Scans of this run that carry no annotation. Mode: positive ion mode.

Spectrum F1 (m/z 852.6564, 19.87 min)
# vs (> 60 %)
184.0734
# m (5–25 %)
146.9820; 669.5970
# w (≤ 5 %)
105.9244; 208.8183; 295.9096; 474.6705; 514.5260; 695.6949; 844.8398

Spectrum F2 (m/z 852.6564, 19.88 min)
# vs (> 60 %)
793.5496; 794.6332
# s (25–60 %)
490.4390; 792.6986
# m (5–25 %)
184.0893; 464.3855; 478.3204; 669.5765; 816.6324; 817.6665

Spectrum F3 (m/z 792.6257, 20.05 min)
# vs (> 60 %)
184.0215; 733.5395
# s (25–60 %)
651.5500
# m (5–25 %)
526.3315; 734.6174

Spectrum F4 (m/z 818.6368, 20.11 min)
# vs (> 60 %)
760.5407
# s (25–60 %)
759.4856
# m (5–25 %)
184.1150; 758.4763

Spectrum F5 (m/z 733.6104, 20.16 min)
# vs (> 60 %)
184.0699
# m (5–25 %)
185.0371; 714.6480

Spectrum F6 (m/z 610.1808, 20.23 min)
# vs (> 60 %)
355.0707
# s (25–60 %)
221.0848; 281.0517
# m (5–25 %)
149.0452; 266.9997; 285.0101; 299.0624; 356.0709; 400.9856; 415.0376

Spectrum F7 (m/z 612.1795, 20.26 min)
# vs (> 60 %)
355.0701; 357.0676
# s (25–60 %)
221.0843; 356.0704
# m (5–25 %)
149.0448; 223.0809; 266.9990; 281.0510; 283.0482; 402.9827

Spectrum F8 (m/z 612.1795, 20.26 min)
# vs (> 60 %)
357.0360
# s (25–60 %)
355.0952; 356.1138
# m (5–25 %)
373.0608; 579.1261
# w (≤ 5 %)
221.0682; 281.0266; 283.0421; 595.2029

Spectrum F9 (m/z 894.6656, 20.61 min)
# vs (> 60 %)
836.6905
# s (25–60 %)
835.4291
# m (5–25 %)
711.5640; 809.5983

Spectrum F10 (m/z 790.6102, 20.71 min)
# vs (> 60 %)
184.0733
# s (25–60 %)
185.0768; 186.0776
# m (5–25 %)
187.0812

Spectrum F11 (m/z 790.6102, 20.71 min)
# vs (> 60 %)
184.0508
# s (25–60 %)
185.0407; 186.0069
# m (5–25 %)
187.0266

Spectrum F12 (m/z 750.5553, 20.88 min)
# vs (> 60 %)
184.0731
# m (5–25 %)
146.9812; 185.0774; 186.0766; 413.9200; 439.1821; 495.2422; 496.2665
# w (≤ 5 %)
435.8483; 604.5386

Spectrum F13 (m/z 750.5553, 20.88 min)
# vs (> 60 %)
184.0388; 392.3173; 625.5205; 626.4676
# s (25–60 %)
185.0875; 364.2351; 390.2159; 663.5052
# m (5–25 %)
387.2892; 732.4172

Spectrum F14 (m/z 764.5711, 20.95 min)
# vs (> 60 %)
378.2852
# s (25–60 %)
387.3147; 404.2631
# m (5–25 %)
184.0106; 361.2482; 379.2587; 663.4502; 746.5265
# w (≤ 5 %)
185.0767; 480.1913

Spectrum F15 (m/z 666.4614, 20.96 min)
# vs (> 60 %)
497.2715; 498.2745; 554.3376
# s (25–60 %)
496.2687; 553.3345; 610.4003
# m (5–25 %)
441.2094; 442.2106; 552.3348; 609.3956

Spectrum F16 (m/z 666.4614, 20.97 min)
# vs (> 60 %)
610.4246
# s (25–60 %)
609.5450
# m (5–25 %)
553.3925; 554.3681; 608.4529

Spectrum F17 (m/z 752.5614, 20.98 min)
# vs (> 60 %)
611.5861
# s (25–60 %)
390.3378
# m (5–25 %)
363.3701; 364.3412; 389.7245; 392.3732; 627.6880; 663.5099; 664.5533; 734.6877

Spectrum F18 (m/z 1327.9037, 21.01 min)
# vs (> 60 %)
664.4232
# s (25–60 %)
607.3005; 608.4101; 663.4601; 665.5334
# m (5–25 %)
495.2835; 496.2936; 551.3434; 552.2839; 609.4017

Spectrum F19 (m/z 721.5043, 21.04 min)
# vs (> 60 %)
184.1174; 185.1274
# s (25–60 %)
663.5250
# m (5–25 %)
597.3453; 664.4180
# w (≤ 5 %)
186.1512

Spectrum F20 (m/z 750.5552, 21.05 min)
# vs (> 60 %)
390.2354; 663.5806
# s (25–60 %)
184.0027; 361.3395; 625.6104; 626.5986; 664.6544; 732.6210
# m (5–25 %)
364.3033; 707.6144

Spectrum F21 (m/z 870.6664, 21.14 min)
# vs (> 60 %)
184.0731
# w (≤ 5 %)
104.1124; 113.0261; 124.8698; 130.8310; 287.2616; 410.7656; 596.1881

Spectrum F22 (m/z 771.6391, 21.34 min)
# vs (> 60 %)
184.0355
# m (5–25 %)
711.4907; 753.5750
# w (≤ 5 %)
712.4874

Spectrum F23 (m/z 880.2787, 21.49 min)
# vs (> 60 %)
237.0793
# s (25–60 %)
238.0799
# m (5–25 %)
239.0760; 311.0982
# w (≤ 5 %)
163.0605

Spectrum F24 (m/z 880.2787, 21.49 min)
# vs (> 60 %)
831.2225
# m (5–25 %)
237.0697; 238.0456; 609.1620; 830.4355
# w (≤ 5 %)
829.6459

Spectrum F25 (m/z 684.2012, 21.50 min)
# vs (> 60 %)
341.0177
# s (25–60 %)
221.0844; 355.0701; 359.0284; 429.0884
# m (5–25 %)
149.0448; 207.0324; 225.0430; 281.0512; 400.9846

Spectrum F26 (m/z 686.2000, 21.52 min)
# vs (> 60 %)
221.0843; 341.0175; 342.0180; 343.0154
# s (25–60 %)
149.0448; 355.0700; 356.0703; 357.0674; 359.0283; 361.0258

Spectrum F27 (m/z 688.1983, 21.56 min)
# vs (> 60 %)
343.0150
# s (25–60 %)
149.0447; 221.0842; 341.0172; 342.0179; 344.0150; 345.0135; 357.0675; 361.0258
# m (5–25 %)
223.0802

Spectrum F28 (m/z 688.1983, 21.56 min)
# vs (> 60 %)
431.0524; 432.0267; 432.9955
# s (25–60 %)
430.0759
# m (5–25 %)
342.9822; 356.0493; 357.0077; 358.0284; 359.0251; 429.0512

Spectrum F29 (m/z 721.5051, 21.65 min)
# vs (> 60 %)
184.0733
# m (5–25 %)
146.9818; 185.0771; 598.5537

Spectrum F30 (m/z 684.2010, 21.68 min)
# vs (> 60 %)
341.0175
# s (25–60 %)
221.0843; 355.0700; 359.0284; 429.0882
# m (5–25 %)
149.0448; 207.0323; 225.0430; 281.0511; 400.9844

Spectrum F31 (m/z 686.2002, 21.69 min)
# vs (> 60 %)
341.0173; 343.0149
# s (25–60 %)
149.0447; 221.0841; 342.0178; 355.0698; 357.0672; 359.0280; 361.0260; 431.0854

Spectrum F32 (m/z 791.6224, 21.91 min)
# vs (> 60 %)
184.0732
# s (25–60 %)
185.0767
# m (5–25 %)
186.0774
# w (≤ 5 %)
124.9996

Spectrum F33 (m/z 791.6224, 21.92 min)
# vs (> 60 %)
184.0287
# s (25–60 %)
185.0237
# m (5–25 %)
186.0044; 761.9199
# w (≤ 5 %)
187.0829

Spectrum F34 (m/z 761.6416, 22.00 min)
# vs (> 60 %)
184.0518
# m (5–25 %)
184.9749; 742.5980

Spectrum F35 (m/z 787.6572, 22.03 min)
# vs (> 60 %)
184.0762
# m (5–25 %)
185.0542; 186.0600; 769.7419

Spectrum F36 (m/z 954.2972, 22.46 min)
# vs (> 60 %)
237.0793
# m (5–25 %)
238.0799; 239.0759
# w (≤ 5 %)
163.0602; 207.0687; 223.0638; 311.0984

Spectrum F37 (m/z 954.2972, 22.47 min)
# vs (> 60 %)
905.1899
# s (25–60 %)
904.2127
# m (5–25 %)
237.0442; 683.1559
# w (≤ 5 %)
238.0316

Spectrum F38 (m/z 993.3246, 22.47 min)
# vs (> 60 %)
906.1670
# m (5–25 %)
353.0108; 818.1050; 821.6695; 832.3080; 905.1806; 933.8182; 934.5585; 976.8126; 977.9258

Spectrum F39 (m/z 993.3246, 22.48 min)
# vs (> 60 %)
905.1596
# m (5–25 %)
353.0550; 795.6140; 796.6508; 817.2109; 821.8163; 831.0099; 933.6833; 974.8708; 975.7917

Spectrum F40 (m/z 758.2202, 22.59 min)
# vs (> 60 %)
281.0510; 341.0175
# s (25–60 %)
147.0655; 149.0447; 221.0842; 299.0616; 355.0699; 359.0283; 415.0365
# m (5–25 %)
225.0429

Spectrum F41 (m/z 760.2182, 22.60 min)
# vs (> 60 %)
281.0508
# s (25–60 %)
147.0654; 149.0446; 221.0841; 282.0512; 283.0480; 299.0616; 341.0172; 342.0177; 415.0363

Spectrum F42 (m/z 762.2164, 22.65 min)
# vs (> 60 %)
638.5836
# s (25–60 %)
149.0447; 184.0732; 281.0509; 282.0513; 283.0482; 343.0150
# m (5–25 %)
147.0655; 221.0842; 342.0178

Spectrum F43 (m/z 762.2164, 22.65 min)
# vs (> 60 %)
638.5607
# m (5–25 %)
281.0425; 282.0088; 283.0118; 431.0758; 432.0353; 504.0826; 505.0660; 506.0462; 507.0467

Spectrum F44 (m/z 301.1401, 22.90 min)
# vs (> 60 %)
283.0464
# s (25–60 %)
170.9183; 245.1540
# m (5–25 %)
121.0729; 168.0641; 197.0222; 216.0653; 223.0162; 255.2364; 264.2489

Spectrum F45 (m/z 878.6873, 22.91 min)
# vs (> 60 %)
184.0286
# m (5–25 %)
185.0210; 694.5039; 695.5195

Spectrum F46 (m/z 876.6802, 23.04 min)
# vs (> 60 %)
184.0074
# m (5–25 %)
692.5216; 693.5099; 816.5806; 817.6611

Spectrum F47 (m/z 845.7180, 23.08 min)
# vs (> 60 %)
607.4110; 809.7186; 827.7178
# s (25–60 %)
184.0909; 635.3723; 662.5209; 786.5829; 815.7960; 827.0002; 836.1985

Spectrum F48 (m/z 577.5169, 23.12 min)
# vs (> 60 %)
265.2043; 577.5108
# s (25–60 %)
239.2108; 247.2087; 313.2694
# m (5–25 %)
135.0683; 149.1139; 151.1396; 321.2461; 503.4619

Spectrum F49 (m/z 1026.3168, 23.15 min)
# vs (> 60 %)
237.0791
# w (≤ 5 %)
311.0969; 754.6284

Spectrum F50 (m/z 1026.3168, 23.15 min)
# vs (> 60 %)
977.2829
# m (5–25 %)
237.0748; 755.1596; 976.4340

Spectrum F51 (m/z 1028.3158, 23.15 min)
# vs (> 60 %)
237.0793
# m (5–25 %)
207.0687; 223.0637; 238.0799; 239.0759; 311.0980
# w (≤ 5 %)
163.0605

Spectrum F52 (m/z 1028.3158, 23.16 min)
# vs (> 60 %)
978.2740; 979.2838
# m (5–25 %)
237.0872
# w (≤ 5 %)
238.0827; 756.2928; 757.2289

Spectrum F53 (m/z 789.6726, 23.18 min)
# vs (> 60 %)
184.0631
# s (25–60 %)
771.6672
# m (5–25 %)
185.0544; 186.0529

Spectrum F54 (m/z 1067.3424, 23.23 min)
# vs (> 60 %)
1049.8448; 1050.7023
# s (25–60 %)
737.6685; 787.6268; 837.0003; 1005.5814; 1023.7881; 1030.0024; 1041.7992; 1059.9208

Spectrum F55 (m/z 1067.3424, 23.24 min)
# vs (> 60 %)
1008.6453; 1048.8748; 1049.7604
# s (25–60 %)
869.0602; 1007.1754
# m (5–25 %)
435.5011; 839.7532; 922.8462; 979.1765; 1009.7457

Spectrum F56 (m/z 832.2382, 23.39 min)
# vs (> 60 %)
355.0701
# s (25–60 %)
221.0844; 281.0511; 341.0177; 415.0368
# m (5–25 %)
147.0656; 149.0448; 266.9990; 285.0096; 299.0618

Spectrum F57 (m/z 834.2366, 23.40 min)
# vs (> 60 %)
221.0841; 281.0508; 355.0697; 357.0670
# s (25–60 %)
149.0446; 341.0168; 356.0702
# m (5–25 %)
147.0654; 282.0515; 299.0614

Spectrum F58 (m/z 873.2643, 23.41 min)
# vs (> 60 %)
813.6100
# s (25–60 %)
812.7067; 814.5984
# m (5–25 %)
505.3671; 506.3943; 689.5486; 690.6352; 815.7504; 854.7874; 855.8582

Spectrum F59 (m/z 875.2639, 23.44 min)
# vs (> 60 %)
184.0733
# s (25–60 %)
146.9817; 815.5930
# m (5–25 %)
344.0543; 669.6078; 690.7111; 691.6021; 692.6121; 753.6205; 816.5991

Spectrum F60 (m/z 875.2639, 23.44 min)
# vs (> 60 %)
815.5776
# s (25–60 %)
816.6533
# m (5–25 %)
595.4870; 597.5230; 691.6151; 692.6190; 857.5911

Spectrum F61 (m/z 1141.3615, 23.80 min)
# vs (> 60 %)
902.6972; 1052.8424; 1057.8547; 1082.0950; 1083.1680; 1084.6085; 1124.6979
# s (25–60 %)
1059.6472; 1092.8810; 1104.9852

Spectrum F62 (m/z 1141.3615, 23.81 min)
# vs (> 60 %)
1056.0576; 1056.7117; 1080.8380; 1122.6417; 1123.7260
# s (25–60 %)
555.2957; 838.9551; 874.5578; 900.8836; 984.5966

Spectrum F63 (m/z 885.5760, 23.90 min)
# vs (> 60 %)
885.5797
# m (5–25 %)
665.3967; 679.4123
# w (≤ 5 %)
191.1069; 459.2295; 495.2661; 551.3293; 609.3339; 666.4009; 680.4165

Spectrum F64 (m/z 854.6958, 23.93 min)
# vs (> 60 %)
184.0100
# s (25–60 %)
794.5829; 795.5692
# m (5–25 %)
837.5988
# w (≤ 5 %)
671.6353

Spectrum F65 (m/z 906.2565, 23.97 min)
# vs (> 60 %)
221.0842; 281.0509; 341.0173; 355.0697
# s (25–60 %)
149.0447; 225.0428; 359.0281; 429.0879
# m (5–25 %)
147.0655; 299.0614

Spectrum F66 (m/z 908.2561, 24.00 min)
# vs (> 60 %)
221.0840; 281.0508; 341.0173; 355.0697
# s (25–60 %)
149.0446; 342.0177; 343.0157; 356.0704; 357.0670; 359.0281

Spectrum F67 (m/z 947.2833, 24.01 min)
# vs (> 60 %)
708.4010
# s (25–60 %)
709.4826; 887.6811; 911.7608
# m (5–25 %)
649.4345; 815.6167; 865.6603; 886.5286; 897.4106; 929.6355

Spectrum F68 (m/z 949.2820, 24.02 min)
# vs (> 60 %)
930.8179; 931.7205
# s (25–60 %)
390.8450; 711.2546; 725.6505; 837.7641; 863.7894; 889.7650; 913.8469; 932.8015

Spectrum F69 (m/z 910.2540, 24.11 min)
# vs (> 60 %)
633.4642; 635.4243; 873.6910; 891.6724; 892.6863
# s (25–60 %)
431.0621; 634.4761; 871.7020; 874.6707; 893.8074

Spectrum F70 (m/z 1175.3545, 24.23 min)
# vs (> 60 %)
237.0789
# m (5–25 %)
200.8533; 207.0666; 238.0799; 239.0753; 591.2996; 818.3836; 971.9803; 1011.6867; 1160.9379

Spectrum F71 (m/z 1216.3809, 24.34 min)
# vs (> 60 %)
1198.8970
# s (25–60 %)
745.8356; 852.9887; 1086.2698; 1132.6908; 1181.2156; 1199.8303; 1210.5201
# m (5–25 %)
1038.1177; 1060.7843

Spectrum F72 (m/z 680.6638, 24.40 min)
# vs (> 60 %)
662.6232
# s (25–60 %)
604.6169; 622.4835; 663.5286
# m (5–25 %)
311.1912; 383.3522; 407.3074; 568.3493; 624.3848; 644.5829

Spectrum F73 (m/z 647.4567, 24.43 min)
# vs (> 60 %)
647.4594
# m (5–25 %)
347.1778; 441.2927; 442.2957
# w (≤ 5 %)
147.1172; 348.1810; 385.2301; 403.2407; 591.3972; 592.4011

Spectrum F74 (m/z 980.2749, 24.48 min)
# vs (> 60 %)
221.0844; 281.0512; 341.0178; 355.0702
# s (25–60 %)
147.0656; 149.0448; 225.0430; 299.0619; 359.0286; 415.0368

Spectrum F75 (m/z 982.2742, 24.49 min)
# vs (> 60 %)
149.0447; 221.0842; 281.0509; 341.0174
# s (25–60 %)
147.0655; 225.0429; 299.0616; 342.0178; 355.0697; 359.0284

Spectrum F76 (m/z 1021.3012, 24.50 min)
# vs (> 60 %)
936.7828; 1019.7315
# s (25–60 %)
663.6814; 851.7584; 935.8458; 960.7278; 961.6376; 991.0634; 1003.6525
# m (5–25 %)
878.8058

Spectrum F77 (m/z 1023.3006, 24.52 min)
# vs (> 60 %)
937.5258; 963.7743; 965.6516
# s (25–60 %)
817.6221; 853.6465; 878.8276; 938.7775; 994.8370; 1005.0152; 1006.6696

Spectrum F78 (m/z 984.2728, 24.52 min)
# vs (> 60 %)
149.0446; 221.0841; 281.0507
# s (25–60 %)
147.0654; 282.0512; 283.0484; 341.0175; 342.0177; 343.0154; 355.0690

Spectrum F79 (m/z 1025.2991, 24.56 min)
# vs (> 60 %)
909.5139; 939.6002; 1007.9218
# s (25–60 %)
774.6956; 837.8395; 838.7654; 900.7651; 966.6584; 988.8606; 1006.6356

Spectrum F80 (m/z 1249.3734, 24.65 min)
# vs (> 60 %)
237.0791
# m (5–25 %)
163.0607; 207.0686; 223.0632; 238.0798; 239.0760

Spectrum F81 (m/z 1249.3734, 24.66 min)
# vs (> 60 %)
1200.3693
# m (5–25 %)
978.2667; 1199.5145

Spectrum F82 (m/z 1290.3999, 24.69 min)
# vs (> 60 %)
1230.4204; 1245.1415
# s (25–60 %)
891.9374; 1092.5175; 1150.9612; 1168.8142; 1177.1239; 1237.0161; 1241.2100; 1243.1954

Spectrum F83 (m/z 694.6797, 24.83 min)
# vs (> 60 %)
676.5872
# s (25–60 %)
677.6226
# m (5–25 %)
311.3594; 618.7143; 634.5396; 636.6645; 658.6476; 659.5822
# w (≤ 5 %)
397.4106; 609.3826

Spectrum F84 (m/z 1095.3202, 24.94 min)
# vs (> 60 %)
1077.8813; 1078.7976
# s (25–60 %)
1037.0326; 1075.3254; 1076.9281
# m (5–25 %)
420.5125; 786.6760; 1011.7976; 1038.7543; 1057.9957

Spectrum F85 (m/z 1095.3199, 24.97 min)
# vs (> 60 %)
1075.8724; 1077.2081; 1077.9893
# s (25–60 %)
813.6821; 1075.0040
# m (5–25 %)
787.7386; 951.8596; 964.0843; 1037.3820; 1052.7614

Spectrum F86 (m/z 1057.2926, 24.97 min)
# vs (> 60 %)
355.0824; 356.0247
# s (25–60 %)
281.0404; 282.1286; 357.1092; 429.1181; 430.1074; 431.1621; 504.0927; 505.1764

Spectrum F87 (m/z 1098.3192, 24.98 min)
# vs (> 60 %)
1076.0275; 1079.7480
# s (25–60 %)
730.2783; 837.8805
# m (5–25 %)
1026.2966; 1037.9362; 1041.0850; 1056.7247; 1077.1088; 1077.9680

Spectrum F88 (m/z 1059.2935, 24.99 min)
# vs (> 60 %)
355.0316; 357.0262; 358.0636
# s (25–60 %)
281.0102; 282.0421; 283.0479; 356.0057; 431.0474; 506.0546; 1042.0204

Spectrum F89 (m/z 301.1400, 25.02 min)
# vs (> 60 %)
283.2983
# s (25–60 %)
171.1296; 241.2490; 245.1114; 255.3062
# m (5–25 %)
187.1395; 189.0645; 240.1950; 242.7774; 289.1264

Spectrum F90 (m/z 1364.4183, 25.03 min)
# vs (> 60 %)
1347.9838
# s (25–60 %)
1304.2225; 1346.7816
# m (5–25 %)
726.4939; 1053.9822; 1123.1808; 1274.8492; 1280.3319; 1301.6324; 1324.1133

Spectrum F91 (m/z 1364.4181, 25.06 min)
# vs (> 60 %)
1345.7922; 1346.8910
# s (25–60 %)
1301.8815
# m (5–25 %)
1272.6875; 1297.7201; 1300.8605; 1303.8719; 1304.9740; 1306.8071; 1314.7527

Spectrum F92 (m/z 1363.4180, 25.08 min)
# vs (> 60 %)
1344.9207; 1345.9851
# s (25–60 %)
1231.9591; 1302.7004; 1303.7156; 1310.6534; 1315.1449; 1326.8872
# m (5–25 %)
797.8065; 1219.6346

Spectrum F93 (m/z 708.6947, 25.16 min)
# vs (> 60 %)
632.6740; 650.6318
# m (5–25 %)
411.4206; 651.9373; 663.4772; 690.6077; 691.6068
# w (≤ 5 %)
581.4210; 673.6745

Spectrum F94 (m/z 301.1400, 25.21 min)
# vs (> 60 %)
301.1434
# m (5–25 %)
171.1205; 189.1221; 241.0695; 245.0934; 282.2707; 283.2430
# w (≤ 5 %)
185.0760; 227.1506; 240.2001

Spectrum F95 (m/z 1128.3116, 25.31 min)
# vs (> 60 %)
221.0842; 281.0508; 341.0172; 355.0701
# s (25–60 %)
149.0445; 225.0429; 266.9987; 299.0624; 356.0702; 359.0276

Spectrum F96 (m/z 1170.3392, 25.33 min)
# vs (> 60 %)
1111.1903; 1148.8654; 1152.7885
# s (25–60 %)
919.5211; 1109.8873; 1111.9534; 1153.8940
# m (5–25 %)
430.3141; 1039.8871; 1050.9548

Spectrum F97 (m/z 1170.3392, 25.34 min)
# vs (> 60 %)
1152.8867
# s (25–60 %)
453.2387; 887.8079; 1119.7220; 1151.9989
# m (5–25 %)
545.5385; 905.7271; 1007.8171; 1045.7631; 1137.0540

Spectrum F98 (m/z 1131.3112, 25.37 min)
# vs (> 60 %)
355.0224; 356.0189; 429.0519; 430.0483; 431.0331
# s (25–60 %)
280.9845; 340.9333; 341.9478; 356.9852; 431.9955

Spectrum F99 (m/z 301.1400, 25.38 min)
# vs (> 60 %)
301.1437
# m (5–25 %)
241.1745; 245.1225; 282.2895; 283.1813
# w (≤ 5 %)
154.0114; 190.9747; 199.1962; 240.0567; 242.9473

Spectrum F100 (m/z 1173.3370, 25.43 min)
# vs (> 60 %)
1154.9052; 1155.8851
# s (25–60 %)
526.5454; 920.6170; 1050.1161; 1061.0891; 1100.6091; 1114.1993; 1114.8340
# m (5–25 %)
1135.0878

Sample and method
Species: Homo sapiens
Study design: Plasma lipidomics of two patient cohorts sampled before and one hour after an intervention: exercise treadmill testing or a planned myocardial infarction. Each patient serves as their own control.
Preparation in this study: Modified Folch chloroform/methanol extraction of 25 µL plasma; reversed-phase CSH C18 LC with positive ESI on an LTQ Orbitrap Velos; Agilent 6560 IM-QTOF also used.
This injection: extract: modified Folch chloroform/methanol; method: LC-MS positive mode, Orbitrap Velos, CSH column; material: plasma
Study: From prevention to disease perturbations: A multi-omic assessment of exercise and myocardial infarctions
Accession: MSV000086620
